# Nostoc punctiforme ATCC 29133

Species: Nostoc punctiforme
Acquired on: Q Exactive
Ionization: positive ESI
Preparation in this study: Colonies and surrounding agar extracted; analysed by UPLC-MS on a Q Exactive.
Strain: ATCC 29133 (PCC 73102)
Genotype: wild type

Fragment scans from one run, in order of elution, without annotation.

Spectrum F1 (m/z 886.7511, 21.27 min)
[92.041,87]
[184.074,139]
[223.181,239]
[224.183,53]
[284.296,555]
[285.300,49]
[294.316,211]
[302.305,72]
[312.326,1000]
[313.330,139]
[330.337,166]
[339.158,45]
[393.299,58]
[397.328,49]
[427.210,62]
[473.398,44]
[515.262,153]
[770.773,304]
[771.776,179]
[788.783,200]
[789.790,154]
[819.508,47]

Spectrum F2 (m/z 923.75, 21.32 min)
[89.060,144]
[133.086,82]
[184.074,44]
[463.357,151]
[464.360,181]
[465.374,772]
[466.377,196]
[826.763,1000]
[844.772,849]

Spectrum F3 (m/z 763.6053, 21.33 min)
[101.072,45]
[237.221,43]
[265.253,41]
[311.258,31]
[393.298,1000]
[394.301,210]
[575.504,839]

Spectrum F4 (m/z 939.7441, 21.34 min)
[75.964,39]
[81.032,260]
[125.021,474]
[184.074,64]
[197.063,45]
[225.128,257]
[277.217,46]
[349.357,49]
[355.264,379]
[356.267,58]
[463.357,1000]
[464.361,243]
[465.376,69]
[466.377,53]
[467.207,62]
[480.354,53]
[481.371,547]
[482.371,106]
[548.225,52]
[760.849,46]
[851.976,60]

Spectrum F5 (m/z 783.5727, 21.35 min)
[86.097,30]
[101.071,33]
[146.982,176]
[184.074,78]
[195.003,208]
[301.140,36]
[311.295,96]
[312.363,404]
[393.298,1000]
[394.302,173]
[413.267,421]
[414.273,97]
[467.204,44]
[577.518,44]
[593.530,34]
[599.500,89]
[600.499,34]

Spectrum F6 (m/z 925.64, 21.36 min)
[92.041,29]
[306.278,26]
[465.374,220]
[466.377,207]
[467.207,50]
[467.384,93]
[826.762,771]
[827.765,628]
[828.769,169]
[844.772,731]
[845.776,581]
[846.782,137]
[925.643,1000]

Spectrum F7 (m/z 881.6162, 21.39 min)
[92.049,13]
[258.309,7]
[397.330,8]
[782.736,195]
[782.868,11]
[783.739,169]
[784.744,39]
[787.464,8]
[800.747,148]
[801.749,121]
[802.755,34]
[881.617,1000]

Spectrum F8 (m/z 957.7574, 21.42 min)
[81.032,164]
[98.988,116]
[109.114,123]
[199.077,228]
[213.092,150]
[225.128,181]
[248.990,120]
[257.118,548]
[353.245,127]
[355.264,734]
[409.313,151]
[411.331,162]
[463.355,128]
[465.373,586]
[467.207,242]
[467.351,281]
[481.369,292]
[499.382,1000]
[635.922,136]
[901.505,222]

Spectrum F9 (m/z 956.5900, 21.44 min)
[97.021,15]
[199.077,23]
[257.119,27]
[313.371,16]
[355.264,23]
[409.309,17]
[411.323,16]
[461.545,17]
[465.372,64]
[467.205,22]
[479.350,23]
[481.368,59]
[499.311,16]
[499.378,122]
[515.266,16]
[872.506,22]
[956.594,1000]

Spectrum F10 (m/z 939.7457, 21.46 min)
[81.032,224]
[106.127,57]
[125.021,455]
[139.037,66]
[225.128,384]
[239.145,75]
[281.156,74]
[339.156,58]
[353.248,109]
[355.265,452]
[409.311,85]
[463.359,1000]
[464.361,239]
[467.206,80]
[480.350,73]
[481.368,631]
[524.241,67]
[540.209,64]
[571.969,73]
[590.377,66]

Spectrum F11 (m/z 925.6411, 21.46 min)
[92.048,23]
[306.278,20]
[334.306,23]
[465.373,161]
[466.378,135]
[467.204,45]
[467.380,71]
[826.763,596]
[827.766,498]
[828.766,136]
[844.772,524]
[845.777,424]
[846.780,120]
[925.644,1000]

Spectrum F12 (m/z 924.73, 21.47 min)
[89.060,73]
[133.086,47]
[184.074,42]
[463.359,52]
[464.363,51]
[465.373,529]
[466.378,233]
[467.206,55]
[467.389,75]
[826.763,1000]
[827.766,537]
[844.773,969]
[845.777,479]

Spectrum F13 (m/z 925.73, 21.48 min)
[92.041,73]
[184.075,31]
[465.374,242]
[466.376,234]
[467.208,98]
[467.385,120]
[826.761,1000]
[827.767,766]
[828.769,236]
[844.773,932]
[845.776,861]
[846.784,200]

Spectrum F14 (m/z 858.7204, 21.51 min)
[60.045,211]
[81.071,39]
[95.086,43]
[97.102,52]
[109.102,34]
[111.117,34]
[184.073,60]
[266.285,172]
[284.295,1000]
[285.299,166]
[294.316,78]
[302.306,381]
[303.309,63]
[312.326,346]
[313.330,49]
[330.337,134]
[724.735,81]
[725.736,59]
[742.743,498]
[743.745,245]
[760.756,226]
[761.759,136]

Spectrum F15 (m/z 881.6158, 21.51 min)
[92.041,18]
[185.118,7]
[315.693,8]
[331.895,7]
[485.108,8]
[572.081,7]
[782.735,219]
[783.737,145]
[784.744,38]
[800.749,158]
[801.750,125]
[802.751,57]
[881.618,1000]

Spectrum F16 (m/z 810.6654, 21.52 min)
[73.066,1000]
[92.048,33]
[145.122,182]
[184.073,68]
[195.003,82]

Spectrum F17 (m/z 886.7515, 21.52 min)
[83.086,34]
[95.086,47]
[123.117,36]
[184.074,134]
[221.861,33]
[223.181,290]
[224.185,36]
[266.283,67]
[284.295,486]
[285.297,58]
[294.316,185]
[302.304,122]
[312.326,1000]
[312.362,49]
[313.329,144]
[330.337,210]
[427.206,33]
[583.078,36]
[770.779,295]
[771.777,122]
[788.787,278]
[789.786,114]

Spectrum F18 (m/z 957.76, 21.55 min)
[100.994,76]
[125.022,84]
[199.077,117]
[225.130,101]
[257.119,334]
[267.141,67]
[271.134,141]
[355.265,433]
[355.371,80]
[411.327,323]
[441.543,86]
[465.371,340]
[467.352,321]
[481.373,256]
[499.381,1000]
[500.381,85]
[515.267,86]
[593.986,76]
[739.939,88]
[872.480,107]
[901.499,89]

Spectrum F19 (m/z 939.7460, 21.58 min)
[81.032,288]
[125.021,478]
[225.128,244]
[239.110,66]
[239.144,108]
[282.270,64]
[353.249,69]
[355.264,648]
[463.358,1000]
[464.363,213]
[479.351,78]
[481.366,520]

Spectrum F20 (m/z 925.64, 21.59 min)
[92.048,27]
[465.374,145]
[466.376,144]
[467.203,33]
[467.389,69]
[826.762,589]
[827.766,494]
[828.767,118]
[844.772,566]
[845.776,437]
[846.777,113]
[925.643,1000]

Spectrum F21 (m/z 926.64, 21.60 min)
[198.974,29]
[355.074,28]
[371.233,20]
[379.074,19]
[397.275,31]
[465.373,94]
[466.376,117]
[467.208,35]
[467.385,142]
[468.386,35]
[471.233,24]
[480.942,20]
[791.485,69]
[826.758,103]
[827.766,631]
[828.770,261]
[844.775,111]
[845.777,556]
[846.782,261]
[847.781,34]
[926.647,1000]

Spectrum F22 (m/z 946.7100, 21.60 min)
[142.939,496]
[238.056,37]
[284.331,165]
[375.798,39]
[471.237,66]
[507.475,42]
[826.763,1000]
[827.765,613]
[946.712,423]

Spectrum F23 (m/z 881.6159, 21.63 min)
[112.002,9]
[133.088,10]
[141.070,9]
[198.794,11]
[284.294,9]
[300.262,10]
[306.279,13]
[309.284,10]
[339.158,10]
[782.735,269]
[783.741,227]
[784.745,61]
[800.746,201]
[801.748,176]
[802.756,51]
[881.617,1000]

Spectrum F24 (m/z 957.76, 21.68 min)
[81.032,102]
[92.048,264]
[97.066,106]
[118.977,111]
[125.021,116]
[199.076,163]
[211.078,110]
[213.092,138]
[239.108,241]
[241.123,125]
[257.118,589]
[355.264,829]
[411.330,173]
[463.355,110]
[465.378,395]
[467.356,253]
[481.367,443]
[499.379,1000]
[500.383,201]
[757.055,117]
[873.512,153]
[901.500,215]

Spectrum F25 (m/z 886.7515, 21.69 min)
[95.086,31]
[97.101,33]
[184.073,114]
[222.998,32]
[223.181,266]
[266.283,49]
[284.295,509]
[285.297,62]
[294.315,120]
[302.305,62]
[312.292,45]
[312.326,1000]
[312.362,55]
[313.329,186]
[330.339,231]
[427.276,39]
[497.679,40]
[769.768,40]
[770.773,245]
[771.776,211]
[788.783,224]
[789.784,135]

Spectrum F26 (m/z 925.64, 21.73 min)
[306.277,30]
[465.374,132]
[466.376,131]
[467.205,23]
[467.387,61]
[826.762,750]
[827.766,636]
[828.765,140]
[844.772,634]
[845.777,626]
[846.789,159]
[925.645,1000]

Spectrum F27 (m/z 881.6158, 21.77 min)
[89.060,16]
[99.850,19]
[443.330,18]
[512.999,18]
[597.950,19]
[617.434,18]
[745.414,20]
[782.736,542]
[783.739,409]
[784.743,110]
[800.745,375]
[801.748,360]
[802.762,90]
[881.616,1000]

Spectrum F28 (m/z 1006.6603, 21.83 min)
[219.174,213]
[321.133,548]
[377.196,638]
[415.175,805]
[416.179,137]
[469.185,394]
[471.238,439]
[487.197,978]
[488.200,199]
[525.249,363]
[527.300,370]
[543.260,444]
[563.228,262]
[581.312,317]
[599.322,424]
[619.291,149]
[635.249,1000]
[636.251,300]
[653.258,345]
[675.352,182]
[691.311,356]
[731.415,176]

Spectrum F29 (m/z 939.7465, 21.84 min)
[81.032,279]
[92.048,229]
[125.021,486]
[195.005,70]
[198.853,67]
[225.128,348]
[226.857,49]
[239.106,79]
[253.125,49]
[253.157,55]
[259.170,52]
[267.174,53]
[281.190,60]
[311.196,68]
[355.264,616]
[409.315,58]
[463.358,1000]
[464.362,235]
[481.369,592]
[629.509,63]
[757.632,69]
[858.754,66]

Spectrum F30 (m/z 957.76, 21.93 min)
[125.021,126]
[129.123,85]
[199.077,208]
[213.092,127]
[257.118,613]
[282.208,101]
[311.295,471]
[355.267,430]
[409.312,329]
[411.328,190]
[463.360,116]
[465.375,171]
[467.201,98]
[467.355,321]
[479.357,91]
[481.369,208]
[499.377,1000]
[500.385,375]
[706.041,114]
[913.342,135]

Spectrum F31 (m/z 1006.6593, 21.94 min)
[219.175,217]
[259.169,171]
[321.133,534]
[377.196,608]
[415.175,837]
[469.186,400]
[471.238,451]
[487.197,930]
[488.200,212]
[525.249,333]
[527.300,315]
[543.259,436]
[563.228,306]
[581.313,346]
[599.322,443]
[619.292,176]
[635.249,1000]
[636.253,296]
[653.259,342]
[675.352,152]
[691.311,319]
[731.416,173]

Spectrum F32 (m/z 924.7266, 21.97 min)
[306.277,52]
[465.374,316]
[466.375,130]
[467.383,64]
[826.762,1000]
[827.767,635]
[844.773,918]
[845.777,587]

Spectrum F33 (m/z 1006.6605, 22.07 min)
[219.175,244]
[259.169,178]
[321.133,570]
[377.196,596]
[415.175,791]
[469.186,414]
[471.238,456]
[487.197,942]
[488.200,169]
[525.249,369]
[527.301,334]
[543.260,419]
[563.228,274]
[581.313,321]
[599.322,430]
[619.290,153]
[635.249,1000]
[636.252,304]
[653.259,358]
[691.312,345]
[731.415,167]
[747.373,147]

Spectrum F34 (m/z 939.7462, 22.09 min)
[81.032,285]
[92.040,139]
[125.021,357]
[133.889,58]
[134.144,54]
[157.998,65]
[225.129,434]
[313.684,60]
[353.249,105]
[354.327,67]
[355.264,530]
[361.704,66]
[463.358,1000]
[464.359,232]
[481.370,470]
[482.373,84]
[499.384,64]
[780.514,70]

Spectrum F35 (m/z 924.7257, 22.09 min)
[306.277,49]
[464.362,54]
[465.373,272]
[466.377,95]
[467.207,51]
[826.762,1000]
[827.766,523]
[844.773,961]
[845.777,535]

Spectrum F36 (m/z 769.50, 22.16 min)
[72.082,69]
[81.071,33]
[83.086,49]
[89.060,220]
[95.086,35]
[97.102,58]
[111.117,35]
[133.086,176]
[177.112,55]
[195.003,1000]
[575.503,90]
[576.506,37]
[579.526,56]
[597.486,44]

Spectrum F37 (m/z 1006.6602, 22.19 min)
[219.174,211]
[321.133,539]
[377.196,606]
[415.175,766]
[469.186,378]
[471.238,431]
[487.196,958]
[488.199,184]
[525.248,364]
[527.300,323]
[543.259,458]
[563.227,278]
[581.312,343]
[599.321,396]
[619.290,144]
[635.249,1000]
[636.252,305]
[653.259,318]
[654.262,132]
[675.351,164]
[691.310,353]
[731.414,162]

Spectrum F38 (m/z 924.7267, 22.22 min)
[463.360,54]
[464.359,53]
[465.373,389]
[466.375,92]
[467.203,56]
[467.386,32]
[826.762,1000]
[827.765,533]
[844.772,944]
[845.777,516]

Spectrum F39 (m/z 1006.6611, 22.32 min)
[219.175,217]
[259.169,323]
[321.133,525]
[377.196,587]
[415.175,795]
[469.186,389]
[471.237,386]
[487.196,979]
[488.201,194]
[525.248,387]
[527.301,328]
[543.259,418]
[563.229,269]
[581.312,387]
[599.322,458]
[619.291,163]
[635.249,1000]
[636.252,288]
[653.260,346]
[675.353,162]
[691.311,335]
[731.415,196]

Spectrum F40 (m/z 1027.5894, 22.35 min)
[83.872,25]
[232.848,27]
[250.857,32]
[276.093,27]
[467.206,48]
[469.375,33]
[541.417,35]
[599.451,167]
[1027.590,1000]

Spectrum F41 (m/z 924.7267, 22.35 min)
[464.360,53]
[465.374,262]
[466.378,107]
[826.762,1000]
[827.766,510]
[844.773,824]
[845.776,519]

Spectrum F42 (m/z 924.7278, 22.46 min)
[92.048,57]
[184.074,47]
[465.374,285]
[466.374,68]
[467.207,49]
[467.383,51]
[826.763,1000]
[827.765,535]
[844.773,848]
[845.775,539]

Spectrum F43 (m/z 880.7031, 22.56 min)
[92.040,43]
[198.976,33]
[416.177,30]
[782.736,1000]
[783.741,581]
[800.745,807]
[801.747,436]

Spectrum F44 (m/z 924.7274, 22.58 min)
[465.375,231]
[466.379,101]
[826.762,1000]
[827.765,565]
[844.773,901]
[845.777,476]

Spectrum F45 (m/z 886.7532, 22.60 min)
[83.086,43]
[95.087,40]
[111.117,31]
[138.111,33]
[165.193,31]
[184.074,196]
[223.181,211]
[266.285,65]
[284.295,467]
[285.299,94]
[294.316,156]
[302.306,132]
[311.128,125]
[312.326,1000]
[312.362,59]
[313.329,167]
[330.338,212]
[599.447,365]
[770.775,197]
[771.776,142]
[788.779,196]
[789.787,156]

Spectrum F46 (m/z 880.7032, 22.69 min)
[311.127,53]
[415.175,41]
[463.359,35]
[782.736,1000]
[783.738,595]
[800.746,852]
[801.751,388]

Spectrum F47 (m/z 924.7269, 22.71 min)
[306.277,51]
[334.309,60]
[464.361,31]
[465.374,320]
[466.377,121]
[467.205,80]
[826.763,1000]
[827.765,617]
[844.774,910]
[845.776,597]

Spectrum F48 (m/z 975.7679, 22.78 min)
[97.856,50]
[148.159,56]
[164.033,38]
[187.838,44]
[257.118,54]
[312.362,1000]
[313.366,273]
[355.265,194]
[411.327,81]
[465.376,100]
[467.206,191]
[467.356,86]
[499.379,283]
[515.262,67]
[516.266,60]
[648.430,63]
[929.072,46]

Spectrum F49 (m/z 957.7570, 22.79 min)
[125.022,204]
[199.076,307]
[213.092,90]
[215.107,109]
[225.129,85]
[227.108,105]
[241.124,87]
[257.119,463]
[311.126,85]
[355.224,105]
[355.263,674]
[409.311,292]
[411.326,318]
[412.330,88]
[465.374,404]
[466.377,98]
[467.354,219]
[481.368,242]
[482.367,83]
[498.364,84]
[499.377,1000]
[500.384,209]

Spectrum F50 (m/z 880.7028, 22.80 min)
[92.041,110]
[184.075,34]
[463.356,106]
[632.997,32]
[782.736,1000]
[783.738,595]
[794.497,37]
[800.745,825]
[801.750,492]

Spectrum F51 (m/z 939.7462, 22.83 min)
[81.032,502]
[92.048,148]
[125.022,540]
[184.075,55]
[225.129,489]
[239.107,62]
[239.144,68]
[267.139,55]
[281.191,58]
[353.248,180]
[355.264,730]
[356.267,100]
[395.298,64]
[409.305,76]
[463.358,1000]
[464.362,285]
[467.207,95]
[479.349,55]
[481.370,663]
[482.372,229]
[655.004,59]
[667.190,57]

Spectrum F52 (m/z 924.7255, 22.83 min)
[69.046,42]
[306.277,53]
[355.264,40]
[463.359,47]
[464.359,63]
[465.373,433]
[466.377,165]
[467.205,146]
[467.383,64]
[826.762,1000]
[827.766,554]
[844.773,962]
[845.777,595]

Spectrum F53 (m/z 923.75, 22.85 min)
[69.046,41]
[92.048,50]
[184.074,50]
[463.359,188]
[464.362,172]
[465.374,538]
[466.378,130]
[826.763,1000]
[844.773,998]

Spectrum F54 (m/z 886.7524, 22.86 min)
[81.071,34]
[92.049,60]
[95.086,34]
[184.074,94]
[223.180,190]
[266.285,53]
[284.295,460]
[285.298,51]
[294.315,119]
[302.306,112]
[311.128,41]
[312.326,1000]
[312.362,46]
[313.330,125]
[330.336,194]
[331.338,39]
[427.286,49]
[770.774,253]
[771.775,126]
[788.779,199]
[789.781,111]
[819.512,37]

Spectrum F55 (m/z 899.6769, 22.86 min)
[125.022,32]
[199.077,57]
[237.196,157]
[298.310,41]
[441.297,1000]
[442.301,205]
[481.370,39]
[818.758,34]

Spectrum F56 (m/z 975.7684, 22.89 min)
[92.041,173]
[94.971,39]
[106.855,38]
[199.076,70]
[213.091,49]
[257.119,66]
[312.362,1000]
[313.365,207]
[326.377,57]
[353.285,47]
[355.263,219]
[411.325,59]
[437.191,44]
[465.376,83]
[467.202,77]
[467.353,66]
[499.381,416]
[515.261,279]
[517.425,72]

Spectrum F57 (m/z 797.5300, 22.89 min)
[72.082,250]
[73.029,86]
[195.003,1000]
[603.535,102]
[625.516,46]

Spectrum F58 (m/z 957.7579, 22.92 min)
[81.032,114]
[125.021,109]
[199.077,234]
[213.092,234]
[241.124,145]
[255.140,102]
[257.118,380]
[271.133,93]
[297.186,97]
[311.126,107]
[353.246,93]
[353.286,119]
[355.265,820]
[409.312,246]
[411.328,348]
[465.375,444]
[467.208,260]
[467.353,392]
[481.367,431]
[499.381,1000]
[500.382,406]
[515.264,89]

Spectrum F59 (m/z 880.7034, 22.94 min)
[463.356,74]
[782.736,1000]
[783.740,639]
[800.747,815]
[801.750,498]

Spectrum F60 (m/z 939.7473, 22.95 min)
[81.032,381]
[100.958,51]
[125.021,426]
[184.073,54]
[199.132,61]
[225.128,473]
[239.144,83]
[253.161,70]
[309.279,62]
[353.247,89]
[355.263,773]
[356.266,165]
[395.294,60]
[409.312,57]
[463.358,1000]
[464.361,236]
[467.208,192]
[481.368,576]
[482.371,97]
[487.350,50]
[860.759,58]
[901.342,51]

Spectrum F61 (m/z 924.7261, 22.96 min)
[463.355,36]
[464.363,36]
[465.373,285]
[466.379,113]
[467.206,109]
[467.384,55]
[826.762,983]
[827.766,552]
[844.773,1000]
[845.776,528]

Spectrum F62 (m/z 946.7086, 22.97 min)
[89.060,178]
[133.086,113]
[142.939,468]
[471.235,37]
[826.762,1000]
[827.765,477]
[878.632,31]
[946.708,340]

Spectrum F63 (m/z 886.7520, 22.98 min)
[83.086,33]
[97.101,40]
[109.101,44]
[184.074,134]
[223.181,234]
[266.284,66]
[284.295,432]
[285.298,72]
[294.316,157]
[302.306,162]
[312.291,57]
[312.326,1000]
[313.330,225]
[330.337,217]
[331.339,45]
[460.921,35]
[467.205,60]
[769.766,33]
[770.774,389]
[771.772,192]
[788.781,204]
[884.391,35]
